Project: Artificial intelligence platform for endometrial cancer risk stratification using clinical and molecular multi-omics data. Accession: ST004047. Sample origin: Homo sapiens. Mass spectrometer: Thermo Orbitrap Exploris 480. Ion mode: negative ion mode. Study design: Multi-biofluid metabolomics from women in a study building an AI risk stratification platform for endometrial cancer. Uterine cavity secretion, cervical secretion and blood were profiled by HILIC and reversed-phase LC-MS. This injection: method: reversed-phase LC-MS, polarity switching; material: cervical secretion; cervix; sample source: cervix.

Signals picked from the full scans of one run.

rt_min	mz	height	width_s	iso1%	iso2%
7.98	275.165	8.5e5	4	26	-
7.98	418.973	4.8e5	5	-	-
7.99	101.934	2.5e6	5	-	-
7.99	353.179	4.5e5	8	-	-
8.00	241.181	8.6e5	5	-	-
8.00	373.275	4.9e5	4	28	-
8.01	96.960	1.5e6	5	-	-
8.01	307.177	6.6e5	3	-	-
8.01	237.150	3.7e5	3	-	-
8.02	243.196	2.5e5	5	-	-
8.03	435.102	1.1e6	5	24	-
8.03	277.145	9.3e5	5	14	-
8.03	312.254	8.7e5	4	22	-
8.03	333.205	5.8e5	4	-	-
8.03	377.231	3.0e5	5	-	-
8.04	291.197	2.9e6	3	21	-
8.04	293.212	1.9e6	7	-	-
8.04	277.217	3.1e5	5	-	-
8.04	355.195	2.7e5	19	-	-
8.06	310.239	1.6e6	5	20	-
8.06	263.150	1.5e6	3	-	-
8.06	493.365	3.6e5	7	28	-
8.06	341.179	3.0e5	11	-	-
8.07	552.331	1.7e6	6	33	-
8.07	465.370	1.2e6	6	26	-
8.07	279.091	9.2e5	3	-	-
8.07	295.122	8.6e5	3	22	-
8.07	463.354	4.8e5	7	34	-
8.08	626.346	2.9e6	3	32	-
8.08	478.294	1.8e6	6	27	-
8.08	419.276	3.0e5	3	-	-
8.09	498.930	2.8e6	4	7	-
8.09	552.309	1.9e6	3	28	-
8.09	276.160	5.2e5	3	-	-
8.09	629.321	4.3e5	3	-	-
8.10	267.197	6.2e5	3	-	-
8.11	149.010	1.5e6	3	-	-
8.11	166.040	7.6e5	3	-	-
8.11	453.322	4.8e5	3	-	-
8.11	311.132	4.4e5	4	-	-
8.11	487.328	2.6e5	6	-	-
8.12	579.350	7.5e5	3	-	-
8.12	119.947	6.9e5	34	-	-
8.12	496.305	5.1e5	3	-	-
8.12	275.150	2.6e5	3	-	-
8.13	197.155	2.3e6	7	12	-
8.13	473.231	9.7e5	5	27	-
8.13	570.341	6.7e5	4	28	-
8.13	358.296	6.7e5	3	26	-
8.13	451.354	3.4e5	7	-	-
8.13	324.254	2.6e5	5	-	-
8.14	511.375	1.2e6	6	30	-
8.14	295.122	9.5e5	3	-	-
8.14	299.223	3.5e5	8	-	-
8.14	541.386	2.9e5	3	-	-
8.14	514.349	2.7e5	9	-	-
8.16	337.133	1.7e6	4	23	13
8.16	450.262	4.7e5	5	27	-
8.16	556.304	3.9e5	3	40	-
8.16	498.381	3.1e5	5	-	-
8.16	606.281	2.9e5	5	-	-
8.17	301.217	1.7e6	3	28	-
8.17	401.231	1.4e6	3	22	-
8.17	605.321	1.2e6	4	35	-
8.17	630.341	8.5e5	3	-	-
8.17	588.331	6.9e5	4	40	-
8.17	404.205	6.9e5	3	27	-
8.17	327.233	6.4e5	4	-	-
8.17	684.348	5.2e5	3	-	-
8.17	387.216	5.1e5	3	-	-
8.17	609.256	4.8e5	3	-	-
8.17	637.250	4.7e5	3	-	-
8.17	634.276	3.8e5	3	-	-
8.17	257.227	3.5e5	3	-	-
8.17	179.108	3.4e5	3	-	-
8.17	578.302	3.0e5	3	-	-
8.18	234.150	1.0e6	3	-	-
8.19	289.181	7.1e5	3	-	-
8.20	345.243	6.9e5	4	-	-
8.20	267.158	4.0e5	4	-	-
8.20	320.190	2.8e5	5	-	-
8.21	554.301	9.1e5	3	-	-
8.21	606.342	6.3e5	4	32	-
8.21	453.322	6.1e5	5	-	-
8.21	532.304	3.8e5	3	-	-
8.21	294.182	3.5e5	6	-	-
8.21	285.243	3.1e5	7	-	-
8.22	279.233	2.6e6	5	22	-
8.22	564.330	2.2e6	4	30	-
8.22	660.349	1.2e6	4	34	-
8.22	460.244	2.9e5	4	-	-
8.22	463.218	2.6e5	3	-	-
8.23	356.280	1.7e6	6	-	-
8.23	530.895	1.0e6	5	-	-
8.23	247.170	8.8e5	4	-	-
8.23	628.361	4.3e5	5	-	-
8.23	532.892	4.2e5	3	-	-
8.23	175.889	3.7e5	29	-	-
8.24	101.934	2.8e6	13	10	-
8.24	613.250	1.1e6	3	27	-
